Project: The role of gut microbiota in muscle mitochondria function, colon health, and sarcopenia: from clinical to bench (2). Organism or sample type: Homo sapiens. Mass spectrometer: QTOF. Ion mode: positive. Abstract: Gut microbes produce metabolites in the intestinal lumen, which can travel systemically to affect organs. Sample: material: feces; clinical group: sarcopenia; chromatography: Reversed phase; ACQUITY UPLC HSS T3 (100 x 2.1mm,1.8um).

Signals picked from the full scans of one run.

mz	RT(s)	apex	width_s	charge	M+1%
413.340	596	3.6e2	3	-	-
485.322	596	3.5e2	8	-	-
557.380	596	2.9e2	4	-	-
423.325	596	6.1e2	8	-	-
589.299	597	4.7e2	6	-	-
592.323	598	6.6e2	4	1	53
429.335	598	3.3e2	12	-	-
552.272	598	1.1e3	3	-	-
688.518	598	5.1e2	8	-	-
305.245	598	5.1e2	35	-	-
89.059	598	2.9e2	6	-	-
569.274	599	6.1e2	2	-	-
107.967	599	6.1e2	39	-	-
524.371	599	5.8e2	6	-	-
163.133	599	4.8e2	43	-	-
425.269	599	4.1e2	4	-	-
732.545	599	3.4e2	5	-	-
427.245	599	3.5e2	2	-	-
80.948	599	3.3e2	3	-	-
207.159	599	3.0e2	5	-	-
570.914	599	2.2e2	3	-	-
104.993	601	5.3e2	12	-	-
389.268	601	9.2e2	3	-	-
644.493	602	9.0e2	7	1	37
370.237	602	6.2e2	2	-	-
158.964	603	3.4e2	26	-	-
441.260	603	4.8e2	3	-	-
229.141	604	3.6e2	17	-	-
456.337	604	3.9e2	4	-	-
545.344	604	3.1e2	2	-	-
81.070	604	3.0e2	3	-	-
363.287	605	9.0e2	4	-	-
323.294	605	8.8e2	4	-	-
473.328	605	7.7e2	4	-	-
316.284	605	4.5e2	3	-	-
641.471	605	8.4e2	3	-	-
569.273	605	4.2e2	3	-	-
605.422	605	3.9e2	8	-	-
627.316	606	6.7e2	3	-	-
561.396	606	5.4e2	7	-	-
382.237	607	5.9e2	2	-	-
517.365	607	8.2e2	7	-	-
406.235	607	5.5e2	2	-	-
614.481	607	3.2e2	7	-	-
445.331	607	3.0e2	2	-	-
104.993	608	4.4e2	5	-	-
485.322	608	4.1e2	3	-	-
438.379	608	2.8e2	2	-	-
688.517	608	2.8e2	3	-	-
658.472	608	5.2e2	2	-	-
614.446	609	4.7e2	3	-	-
473.341	609	1.1e3	6	1	31
380.337	610	9.3e2	8	-	-
486.361	610	5.2e2	6	-	-
89.060	610	4.7e2	10	-	-
570.420	611	3.3e2	2	-	-
477.355	611	3.1e2	9	-	-
441.372	612	1.0e3	3	1	34
363.310	612	3.2e2	3	-	-
385.293	612	7.5e2	4	-	-
81.070	612	3.3e2	5	-	-
460.349	612	3.2e2	6	-	-
137.097	613	1.0e3	8	-	-
205.122	613	9.0e2	7	-	-
618.425	613	4.9e2	4	-	-
517.352	613	4.3e2	13	-	-
336.311	613	3.5e2	6	-	-
341.266	613	2.9e2	4	-	-
195.122	613	4.0e2	7	-	-
617.418	613	3.7e2	2	-	-
109.101	613	3.1e2	3	-	-
122.072	614	4.8e2	6	-	-
419.279	614	3.4e2	3	-	-
590.309	616	7.2e2	3	1	60
574.318	616	7.0e2	4	-	-
395.255	616	3.8e2	2	-	-
417.299	616	9.4e2	4	-	-
445.331	618	3.8e2	7	-	-
457.331	619	1.3e3	4	1	38
439.320	619	6.5e2	4	-	-
476.345	619	2.6e2	4	-	-
431.351	620	1.1e3	3	-	-
429.331	620	6.3e2	5	-	-
469.328	620	4.7e2	3	-	-
485.323	620	4.3e2	10	-	-
448.353	620	3.6e2	2	-	-
441.298	621	7.1e2	4	-	-
336.324	621	6.0e2	5	-	-
436.342	621	4.0e2	2	-	-
485.359	622	8.0e2	4	-	-
301.216	622	4.5e2	2	-	-
599.408	622	4.3e2	17	-	-
319.224	623	3.9e2	5	-	-
441.261	624	8.6e2	4	-	-
89.060	624	3.2e2	11	-	-
538.386	625	9.5e2	9	1	33
404.291	625	4.1e2	4	-	-
618.478	625	2.8e2	2	-	-
597.447	625	2.5e2	3	-	-
403.283	626	5.9e2	6	-	-
